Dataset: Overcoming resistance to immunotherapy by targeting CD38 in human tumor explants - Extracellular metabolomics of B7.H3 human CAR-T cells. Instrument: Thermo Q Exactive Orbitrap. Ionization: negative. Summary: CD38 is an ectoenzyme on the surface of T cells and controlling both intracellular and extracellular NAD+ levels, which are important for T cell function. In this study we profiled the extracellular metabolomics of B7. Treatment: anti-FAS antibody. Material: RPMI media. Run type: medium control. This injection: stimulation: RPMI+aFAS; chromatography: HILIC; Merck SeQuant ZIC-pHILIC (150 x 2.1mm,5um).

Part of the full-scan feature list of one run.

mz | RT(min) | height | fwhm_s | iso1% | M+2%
179.046 | 10.84 | 4.1e5 | 13 | - | -
170.046 | 10.84 | 3.8e5 | 21 | - | -
226.035 | 10.84 | 3.6e5 | 12 | - | -
178.007 | 10.84 | 3.3e5 | 14 | - | -
135.030 | 10.85 | 2.4e6 | 15 | - | -
135.945 | 10.85 | 1.0e6 | 21 | - | -
274.980 | 10.85 | 8.8e5 | 13 | - | -
131.046 | 10.85 | 8.4e5 | 32 | - | -
337.088 | 10.85 | 7.5e5 | 20 | 21 | -
127.051 | 10.85 | 6.9e5 | 54 | - | -
236.041 | 10.85 | 5.9e5 | 8 | - | -
376.020 | 10.87 | 7.2e5 | 9 | - | -
318.015 | 10.87 | 6.6e5 | 7 | - | -
394.031 | 10.87 | 5.8e5 | 10 | - | -
206.030 | 10.87 | 5.2e5 | 14 | - | -
230.991 | 10.87 | 4.9e5 | 6 | - | -
434.864 | 10.87 | 4.4e5 | 14 | - | -
532.841 | 10.87 | 4.2e5 | 14 | - | -
123.056 | 10.87 | 3.7e5 | 46 | - | -
441.069 | 10.87 | 3.2e5 | 10 | - | -
282.966 | 10.89 | 2.6e6 | 9 | - | -
125.024 | 10.89 | 2.5e6 | 81 | 8 | -
319.011 | 10.89 | 2.5e6 | 7 | 8 | -
395.027 | 10.89 | 2.4e6 | 8 | 18 | -
291.083 | 10.89 | 1.5e6 | 13 | 13 | -
363.001 | 10.89 | 1.4e6 | 9 | 12 | -
333.027 | 10.89 | 1.2e6 | 9 | - | -
275.021 | 10.89 | 1.2e6 | 7 | - | -
351.037 | 10.89 | 1.1e6 | 8 | - | -
349.022 | 10.89 | 1.1e6 | 8 | - | -
281.970 | 10.89 | 7.3e5 | 7 | - | -
162.049 | 10.89 | 7.3e5 | 24 | - | -
215.032 | 10.89 | 6.2e5 | 13 | - | -
238.976 | 10.89 | 5.9e5 | 10 | - | -
221.060 | 10.89 | 5.7e5 | 9 | - | -
380.943 | 10.89 | 4.5e5 | 9 | - | -
312.977 | 10.89 | 4.4e5 | 14 | - | -
189.004 | 10.89 | 4.2e5 | 12 | - | -
362.005 | 10.89 | 4.1e5 | 7 | - | -
630.818 | 10.89 | 3.2e5 | 7 | - | -
332.030 | 10.89 | 2.7e5 | 8 | - | -
274.025 | 10.89 | 2.6e5 | 6 | - | -
305.032 | 10.89 | 2.6e5 | 10 | - | -
243.062 | 10.91 | 1.4e6 | 12 | 12 | -
429.024 | 10.91 | 7.6e5 | 9 | - | -
293.068 | 10.91 | 3.8e5 | 7 | - | -
632.782 | 10.91 | 3.5e5 | 16 | - | -
350.041 | 10.91 | 3.2e5 | 7 | - | -
226.002 | 10.91 | 2.5e5 | 7 | - | -
279.072 | 10.93 | 1.5e6 | 14 | 12 | -
443.034 | 10.93 | 1.5e6 | 10 | 14 | -
299.014 | 10.93 | 9.1e5 | 10 | - | -
200.986 | 10.93 | 8.8e5 | 12 | - | -
205.052 | 10.93 | 4.3e5 | 14 | - | -
531.054 | 10.93 | 3.7e5 | 7 | - | -
523.069 | 10.93 | 2.3e5 | 9 | - | -
364.056 | 10.95 | 1.9e6 | 7 | - | -
196.894 | 10.95 | 1.7e6 | 12 | - | -
321.063 | 10.95 | 9.6e5 | 8 | - | -
277.056 | 10.95 | 8.6e5 | 17 | - | -
379.068 | 10.95 | 7.9e5 | 8 | - | -
285.018 | 10.95 | 7.6e5 | 13 | - | -
179.049 | 10.95 | 7.1e5 | 12 | - | -
323.061 | 10.95 | 7.0e5 | 16 | - | -
193.035 | 10.95 | 6.6e5 | 19 | - | -
159.029 | 10.95 | 6.1e5 | 22 | - | -
213.051 | 10.95 | 4.6e5 | 10 | - | -
201.038 | 10.95 | 4.0e5 | 15 | - | -
454.838 | 10.95 | 3.6e5 | 12 | - | -
511.110 | 10.95 | 3.5e5 | 7 | - | -
179.066 | 10.95 | 3.5e5 | 12 | - | -
170.997 | 10.95 | 3.0e5 | 12 | - | -
187.024 | 10.95 | 3.0e5 | 14 | - | -
178.884 | 10.95 | 3.0e5 | 14 | - | -
316.954 | 10.95 | 2.9e5 | 10 | - | -
451.020 | 10.95 | 2.8e5 | 6 | - | -
177.040 | 10.95 | 2.8e5 | 17 | - | -
396.903 | 10.95 | 2.8e5 | 9 | - | -
378.072 | 10.95 | 2.6e5 | 10 | - | -
221.012 | 10.95 | 2.4e5 | 13 | - | -
217.029 | 10.95 | 2.3e5 | 15 | - | -
298.926 | 10.95 | 2.3e5 | 8 | - | -
378.886 | 10.95 | 2.3e5 | 24 | - | -
140.983 | 10.97 | 1.3e6 | 9 | - | -
170.993 | 10.97 | 9.9e5 | 9 | - | -
141.019 | 10.97 | 9.8e5 | 17 | - | -
397.079 | 10.97 | 7.3e5 | 8 | - | -
316.937 | 10.97 | 5.1e5 | 12 | - | -
283.029 | 10.97 | 4.2e5 | 12 | - | -
259.045 | 10.97 | 3.3e5 | 14 | - | -
124.988 | 10.97 | 3.2e5 | 9 | - | -
243.014 | 10.97 | 3.0e5 | 8 | - | -
230.996 | 10.97 | 2.7e5 | 10 | - | -
407.083 | 10.97 | 2.6e5 | 21 | - | -
257.041 | 10.97 | 2.6e5 | 13 | - | -
297.025 | 10.97 | 2.4e5 | 9 | - | -
356.861 | 10.97 | 2.3e5 | 20 | - | -
261.007 | 10.99 | 1.7e6 | 10 | 11 | -
218.030 | 10.99 | 8.6e5 | 10 | - | -
142.998 | 10.99 | 7.6e5 | 12 | - | -
252.924 | 10.99 | 5.8e5 | 25 | - | -
461.058 | 10.99 | 3.8e5 | 9 | - | -
360.944 | 10.99 | 3.3e5 | 8 | - | -
336.886 | 10.99 | 3.1e5 | 25 | - | -
351.104 | 10.99 | 2.9e5 | 12 | - | -
213.040 | 10.99 | 2.6e5 | 13 | - | -
263.051 | 10.99 | 2.6e5 | 7 | - | -
281.051 | 10.99 | 2.5e5 | 15 | - | -
138.019 | 10.99 | 2.3e5 | 73 | - | -
351.074 | 10.99 | 2.3e5 | 8 | - | -
469.203 | 11.01 | 6.5e5 | 15 | 22 | -
749.050 | 11.01 | 3.8e5 | 8 | - | -
229.035 | 11.01 | 2.3e5 | 13 | - | -
319.030 | 11.03 | 1.6e6 | 9 | 14 | 13
362.084 | 11.03 | 1.6e6 | 31 | 15 | -
245.030 | 11.03 | 1.4e6 | 12 | 11 | -
629.089 | 11.03 | 1.2e6 | 10 | 14 | -
185.009 | 11.03 | 1.1e6 | 10 | - | -
305.062 | 11.03 | 6.7e5 | 10 | - | -
651.071 | 11.03 | 4.9e5 | 9 | - | -
335.073 | 11.03 | 4.3e5 | 12 | - | -
307.030 | 11.03 | 3.6e5 | 12 | - | -
380.063 | 11.03 | 3.2e5 | 12 | - | -
330.952 | 11.03 | 2.8e5 | 13 | - | -
284.041 | 11.03 | 2.6e5 | 12 | - | -
531.110 | 11.05 | 2.2e6 | 10 | 15 | -
395.063 | 11.05 | 1.7e6 | 10 | 14 | -
201.004 | 11.05 | 6.5e5 | 15 | - | -
257.030 | 11.05 | 4.9e5 | 12 | - | -
247.045 | 11.05 | 4.7e5 | 12 | - | -
275.040 | 11.05 | 4.4e5 | 17 | - | -
394.067 | 11.05 | 4.4e5 | 10 | - | -
553.093 | 11.05 | 4.2e5 | 10 | - | -
186.004 | 11.05 | 3.2e5 | 10 | - | -
261.025 | 11.05 | 2.9e5 | 27 | - | -
727.066 | 11.05 | 2.8e5 | 12 | - | -
233.030 | 11.05 | 2.5e5 | 14 | - | -
367.051 | 11.05 | 2.4e5 | 8 | - | -
294.993 | 11.05 | 2.3e5 | 9 | - | -
425.038 | 11.07 | 1.7e6 | 7 | 17 | -
477.068 | 11.07 | 1.4e6 | 9 | 19 | -
149.009 | 11.07 | 8.7e5 | 9 | - | -
217.035 | 11.07 | 8.5e5 | 14 | - | -
455.115 | 11.07 | 6.7e5 | 9 | - | -
146.993 | 11.07 | 6.1e5 | 7 | - | -
671.322 | 11.07 | 5.9e5 | 10 | - | -
769.301 | 11.07 | 3.3e5 | 8 | - | -
371.134 | 11.07 | 3.3e5 | 10 | - | -
335.136 | 11.07 | 3.2e5 | 9 | - | -
867.279 | 11.07 | 2.9e5 | 7 | - | -
249.061 | 11.07 | 2.8e5 | 9 | - | -
311.062 | 11.07 | 2.5e5 | 14 | - | -
156.077 | 11.07 | 2.4e5 | 14 | - | -
267.107 | 11.09 | 7.4e5 | 13 | - | -
406.031 | 11.09 | 7.0e5 | 12 | - | -
275.135 | 11.09 | 3.0e5 | 10 | - | -
131.082 | 11.11 | 2.5e6 | 13 | - | -
439.130 | 11.11 | 4.6e5 | 14 | - | -
476.072 | 11.11 | 3.3e5 | 10 | - | -
365.016 | 11.11 | 2.7e5 | 7 | - | -
381.047 | 11.11 | 2.6e5 | 25 | - | -
451.053 | 11.11 | 2.4e5 | 16 | - | -
392.015 | 11.12 | 1.3e6 | 14 | - | -
328.937 | 11.12 | 1.1e6 | 25 | - | -
88.988 | 11.14 | 1.0e6 | 32 | - | -
287.135 | 11.14 | 2.5e5 | 10 | - | -
543.178 | 11.16 | 2.1e6 | 10 | 27 | -
135.038 | 11.16 | 3.3e5 | 23 | - | -
307.047 | 11.18 | 1.6e6 | 13 | 13 | -
641.157 | 11.18 | 1.1e6 | 10 | 27 | -
91.022 | 11.18 | 6.8e5 | 487 | - | -
663.138 | 11.18 | 6.6e5 | 10 | - | -
306.051 | 11.18 | 4.5e5 | 14 | - | -
422.792 | 11.18 | 3.0e5 | 9 | - | -
405.127 | 11.18 | 2.7e5 | 15 | - | -
279.052 | 11.20 | 1.3e6 | 16 | 11 | -
145.098 | 11.20 | 9.6e5 | 14 | - | -
378.036 | 11.20 | 5.5e5 | 18 | - | -
217.119 | 11.20 | 4.8e5 | 12 | - | -
773.185 | 11.20 | 3.0e5 | 9 | - | -
423.249 | 11.20 | 2.8e5 | 7 | - | -
468.067 | 11.20 | 2.4e5 | 14 | - | -
379.032 | 11.22 | 2.0e6 | 17 | 12 | -
437.018 | 11.22 | 1.7e6 | 12 | 16 | -
228.996 | 11.22 | 1.6e6 | 23 | 7 | -
456.992 | 11.22 | 1.3e6 | 13 | 17 | -
157.011 | 11.22 | 1.1e6 | 21 | - | -
326.973 | 11.22 | 9.2e5 | 18 | - | -
458.999 | 11.22 | 5.3e5 | 12 | - | -
105.757 | 11.22 | 4.5e5 | 13 | - | -
207.004 | 11.22 | 3.9e5 | 17 | - | -
278.056 | 11.22 | 3.2e5 | 14 | - | -
294.082 | 11.22 | 3.1e5 | 14 | - | -
556.978 | 11.22 | 2.5e5 | 9 | - | -
242.961 | 11.22 | 2.5e5 | 47 | - | -
426.913 | 11.22 | 2.5e5 | 18 | - | -
135.024 | 11.24 | 1.4e6 | 23 | - | -
390.954 | 11.24 | 8.3e5 | 24 | - | -
469.063 | 11.24 | 7.8e5 | 17 | - | -
72.993 | 11.24 | 3.4e5 | 10 | - | -
152.986 | 11.24 | 3.2e5 | 12 | - | -
161.026 | 11.24 | 3.2e5 | 18 | - | -
208.046 | 11.24 | 2.8e5 | 13 | - | -
217.976 | 11.24 | 2.7e5 | 14 | - | -
424.950 | 11.24 | 2.5e5 | 17 | - | -
351.037 | 11.26 | 2.6e6 | 18 | 12 | -
108.045 | 11.26 | 5.5e5 | 122 | - | -
82.030 | 11.26 | 4.2e5 | 87 | - | -
136.040 | 11.26 | 3.7e5 | 27 | - | -
135.011 | 11.26 | 2.9e5 | 10 | - | -
135.025 | 11.28 | 1.2e6 | 14 | - | -
156.030 | 11.28 | 1.2e6 | 16 | - | -
134.989 | 11.28 | 3.8e5 | 9 | - | -
207.006 | 11.28 | 2.7e5 | 10 | - | -
554.080 | 11.28 | 2.6e5 | 13 | - | -
363.067 | 11.30 | 8.7e5 | 14 | 17 | -
350.041 | 11.30 | 7.0e5 | 18 | - | -
166.054 | 11.30 | 5.5e5 | 191 | - | -
176.020 | 11.30 | 3.8e5 | 10 | - | -
135.021 | 11.30 | 3.4e5 | 27 | - | -
113.024 | 11.32 | 2.5e6 | 5 | - | -
310.988 | 11.32 | 1.8e6 | 29 | - | -
392.027 | 11.32 | 6.3e5 | 9 | - | -
273.024 | 11.32 | 6.1e5 | 14 | - | -
291.083 | 11.32 | 5.2e5 | 16 | - | -
321.046 | 11.32 | 4.0e5 | 17 | - | -
123.902 | 11.32 | 2.4e5 | 59 | - | -
338.072 | 11.34 | 1.2e6 | 17 | - | -
346.947 | 11.34 | 7.0e5 | 28 | - | -
201.135 | 11.34 | 6.2e5 | 16 | - | -
231.109 | 11.34 | 5.6e5 | 12 | - | -
348.955 | 11.34 | 4.2e5 | 29 | - | -
313.019 | 11.34 | 3.9e5 | 12 | - | -
238.007 | 11.34 | 3.3e5 | 27 | - | -
254.988 | 11.34 | 3.0e5 | 30 | - | -
178.051 | 11.35 | 1.5e6 | 13 | - | -
309.991 | 11.35 | 5.5e5 | 29 | - | -
306.939 | 11.35 | 4.9e5 | 19 | - | -
220.976 | 11.35 | 4.1e5 | 13 | - | -
221.030 | 11.35 | 3.3e5 | 26 | - | -
183.029 | 11.35 | 2.4e5 | 23 | - | -
239.003 | 11.37 | 1.1e6 | 34 | - | -
387.969 | 11.37 | 4.0e5 | 19 | - | -
388.965 | 11.41 | 1.4e6 | 20 | 13 | -
380.063 | 11.41 | 3.3e5 | 17 | - | -
363.037 | 11.43 | 5.1e5 | 16 | 16 | -
247.045 | 11.43 | 4.4e5 | 10 | - | -
179.019 | 11.43 | 3.6e5 | 13 | - | -
255.014 | 11.43 | 2.6e5 | 16 | - | -
425.080 | 11.45 | 7.2e5 | 10 | 19 | -
432.091 | 11.45 | 3.9e5 | 12 | - | -
267.035 | 11.45 | 3.8e5 | 12 | - | -
201.051 | 11.47 | 9.8e5 | 10 | - | -
293.051 | 11.47 | 5.0e5 | 25 | - | -
523.074 | 11.49 | 2.7e5 | 15 | - | -
341.072 | 11.51 | 7.6e5 | 13 | 14 | -
275.088 | 11.53 | 4.5e5 | 11 | - | -
466.942 | 11.53 | 2.8e5 | 16 | - | -
454.088 | 11.55 | 1.0e6 | 12 | - | -
204.999 | 11.55 | 6.1e5 | 16 | - | -
316.980 | 11.55 | 4.4e5 | 23 | - | -
379.050 | 11.55 | 3.7e5 | 12 | - | -
263.040 | 11.55 | 3.4e5 | 16 | - | -
665.215 | 11.55 | 2.4e5 | 14 | 30 | -
185.045 | 11.55 | 2.4e5 | 14 | - | -
219.562 | 11.57 | 2.4e6 | 13 | 22 | -
368.059 | 11.57 | 1.7e6 | 12 | 12 | 10
258.920 | 11.57 | 4.2e5 | 39 | - | -
206.030 | 11.57 | 3.2e5 | 12 | - | -
335.042 | 11.59 | 2.6e6 | 13 | 12 | -
257.030 | 11.59 | 8.6e5 | 13 | 15 | -
117.019 | 11.59 | 7.4e5 | 24 | - | -
334.046 | 11.59 | 6.2e5 | 13 | - | -
275.040 | 11.59 | 6.1e5 | 21 | 15 | -
559.059 | 11.59 | 3.3e5 | 11 | - | -
365.081 | 11.61 | 1.0e6 | 11 | 20 | -
335.006 | 11.61 | 9.3e5 | 9 | 11 | -
245.030 | 11.61 | 9.1e5 | 14 | 13 | -
334.010 | 11.61 | 2.5e5 | 8 | - | -
178.982 | 11.63 | 9.6e5 | 12 | - | -
235.045 | 11.63 | 7.2e5 | 21 | - | -
246.991 | 11.63 | 2.9e5 | 13 | - | -
177.986 | 11.63 | 2.6e5 | 11 | - | -
149.009 | 11.65 | 2.6e6 | 11 | 5 | -
300.949 | 11.65 | 9.6e5 | 12 | 12 | 7
222.972 | 11.65 | 6.1e5 | 12 | - | -
302.147 | 11.65 | 4.3e5 | 11 | - | -
201.040 | 11.65 | 3.6e5 | 19 | - | -
173.957 | 11.65 | 2.9e5 | 43 | - | -
299.953 | 11.65 | 2.6e5 | 11 | - | -
242.030 | 11.65 | 2.4e5 | 13 | - | -
378.927 | 11.65 | 2.3e5 | 8 | - | -
135.025 | 11.67 | 3.6e5 | 7 | - | -
252.982 | 11.67 | 2.4e5 | 11 | - | -
291.035 | 11.69 | 3.0e5 | 20 | - | -
451.072 | 11.69 | 2.3e5 | 18 | - | -
139.040 | 11.71 | 7.3e5 | 12 | - | -
263.051 | 11.71 | 6.3e5 | 11 | - | -
265.056 | 11.72 | 5.6e5 | 9 | 13 | -
194.905 | 11.72 | 5.0e5 | 33 | - | -
219.062 | 11.72 | 4.5e5 | 11 | - | -
246.025 | 11.72 | 3.7e5 | 11 | - | -
309.046 | 11.72 | 3.0e5 | 14 | - | -
230.996 | 11.72 | 2.9e5 | 14 | - | -
146.046 | 11.74 | 1.2e6 | 9 | 5 | -
190.035 | 11.74 | 3.5e5 | 9 | - | -
252.924 | 11.74 | 2.4e5 | 28 | - | -
208.934 | 11.76 | 1.3e6 | 15 | - | -
96.977 | 11.76 | 6.4e5 | 76 | - | -
286.911 | 11.76 | 3.6e5 | 15 | - | -
157.014 | 11.76 | 2.4e5 | 25 | - | -
362.084 | 11.78 | 2.2e6 | 15 | 13 | 3
154.947 | 11.78 | 7.0e5 | 42 | - | -
232.924 | 11.78 | 5.9e5 | 28 | - | -
210.931 | 11.78 | 5.7e5 | 13 | - | -
233.030 | 11.78 | 5.3e5 | 14 | - | -
305.051 | 11.78 | 3.8e5 | 34 | - | -
317.062 | 11.78 | 2.8e5 | 12 | - | -
187.024 | 11.84 | 6.6e5 | 15 | - | -
390.981 | 11.86 | 1.8e6 | 9 | 15 | 5
312.007 | 11.86 | 1.5e6 | 9 | - | -
389.985 | 11.86 | 4.9e5 | 9 | - | -
308.154 | 11.88 | 4.0e5 | 25 | - | -
236.023 | 11.88 | 2.9e5 | 9 | - | -
174.004 | 11.88 | 2.3e5 | 13 | - | -
345.057 | 11.90 | 7.8e5 | 13 | 18 | -
262.953 | 11.90 | 6.9e5 | 9 | - | -
340.930 | 11.90 | 4.3e5 | 8 | 13 | -
204.014 | 11.92 | 2.4e5 | 15 | - | -
305.062 | 11.94 | 1.2e6 | 11 | 12 | -
143.035 | 11.94 | 1.1e6 | 11 | - | -
132.995 | 11.94 | 6.8e5 | 5 | - | -
321.007 | 11.94 | 2.5e5 | 9 | - | -
617.153 | 11.96 | 1.7e6 | 12 | 19 | 11
308.072 | 11.96 | 5.8e5 | 11 | - | -
365.930 | 11.96 | 4.3e5 | 14 | - | -
228.921 | 11.96 | 4.1e5 | 11 | - | -
197.958 | 11.96 | 2.4e5 | 54 | - | -
312.942 | 11.98 | 8.3e5 | 9 | - | -
263.051 | 11.98 | 7.9e5 | 12 | 9 | -
348.916 | 11.98 | 6.8e5 | 14 | 17 | 12
219.062 | 11.98 | 5.5e5 | 11 | - | -
211.971 | 11.98 | 5.4e5 | 12 | - | -
367.926 | 11.98 | 3.2e5 | 14 | - | -
131.998 | 11.98 | 2.9e5 | 11 | - | -
209.975 | 12.00 | 2.4e6 | 12 | - | -
110.970 | 12.00 | 1.8e6 | 11 | - | -
148.954 | 12.00 | 1.8e6 | 8 | - | -
298.916 | 12.00 | 1.3e6 | 8 | 7 | 8
290.946 | 12.00 | 1.2e6 | 11 | 7 | 9
132.995 | 12.00 | 1.1e6 | 8 | - | -
128.968 | 12.00 | 6.5e5 | 9 | 14 | 17
138.987 | 12.00 | 6.2e5 | 12 | - | -
202.941 | 12.00 | 5.2e5 | 9 | - | -
186.965 | 12.00 | 5.0e5 | 12 | - | -
314.945 | 12.00 | 3.8e5 | 13 | - | -
204.979 | 12.00 | 3.5e5 | 8 | - | -
424.919 | 12.00 | 3.4e5 | 8 | - | -
198.954 | 12.02 | 8.5e5 | 54 | - | -
221.938 | 12.02 | 3.5e5 | 6 | - | -
392.923 | 12.02 | 3.0e5 | 12 | - | -
192.961 | 12.02 | 2.9e5 | 14 | - | -
402.925 | 12.02 | 2.3e5 | 7 | - | -
289.948 | 12.04 | 1.3e6 | 13 | - | -
88.985 | 12.04 | 7.9e5 | 7 | - | -
366.927 | 12.06 | 1.7e6 | 14 | - | -
269.942 | 12.08 | 8.3e5 | 17 | - | -
208.937 | 12.08 | 7.6e5 | 6 | - | -
271.938 | 12.08 | 3.7e5 | 15 | 23 | -
194.940 | 12.10 | 5.9e5 | 7 | - | -
272.918 | 12.12 | 4.8e5 | 5 | - | -
252.914 | 12.14 | 1.9e6 | 11 | - | -
391.018 | 12.14 | 7.2e5 | 12 | 13 | -
434.825 | 12.14 | 3.0e5 | 14 | - | -
443.024 | 12.14 | 2.3e5 | 12 | - | -
293.051 | 12.16 | 8.1e5 | 14 | 15 | -
217.035 | 12.16 | 7.6e5 | 17 | 11 | -
96.955 | 12.16 | 3.8e5 | 8 | - | -
176.933 | 12.16 | 3.0e5 | 11 | - | -
204.998 | 12.16 | 2.8e5 | 11 | - | -
176.916 | 12.18 | 1.4e6 | 9 | - | -
232.883 | 12.18 | 8.5e5 | 14 | - | -
314.876 | 12.18 | 8.0e5 | 13 | - | -
236.883 | 12.18 | 7.1e5 | 11 | - | -
254.894 | 12.18 | 6.2e5 | 9 | - | -
292.894 | 12.18 | 6.1e5 | 12 | - | -
134.916 | 12.18 | 4.1e5 | 17 | - | -
351.037 | 12.18 | 3.8e5 | 12 | - | -
280.890 | 12.18 | 3.3e5 | 12 | - | -
175.937 | 12.18 | 3.0e5 | 9 | - | -
136.940 | 12.18 | 2.5e5 | 14 | - | -
276.875 | 12.18 | 2.4e5 | 12 | - | -
129.019 | 12.20 | 2.5e6 | 5 | - | -
293.175 | 12.20 | 2.1e6 | 194 | - | -
97.959 | 12.20 | 1.1e6 | 11 | - | -
195.926 | 12.20 | 1.1e6 | 11 | - | -
268.997 | 12.20 | 7.9e5 | 13 | - | -
272.041 | 12.20 | 3.4e5 | 11 | - | -
275.040 | 12.20 | 2.5e5 | 11 | - | -
138.970 | 12.22 | 1.6e6 | 9 | - | -
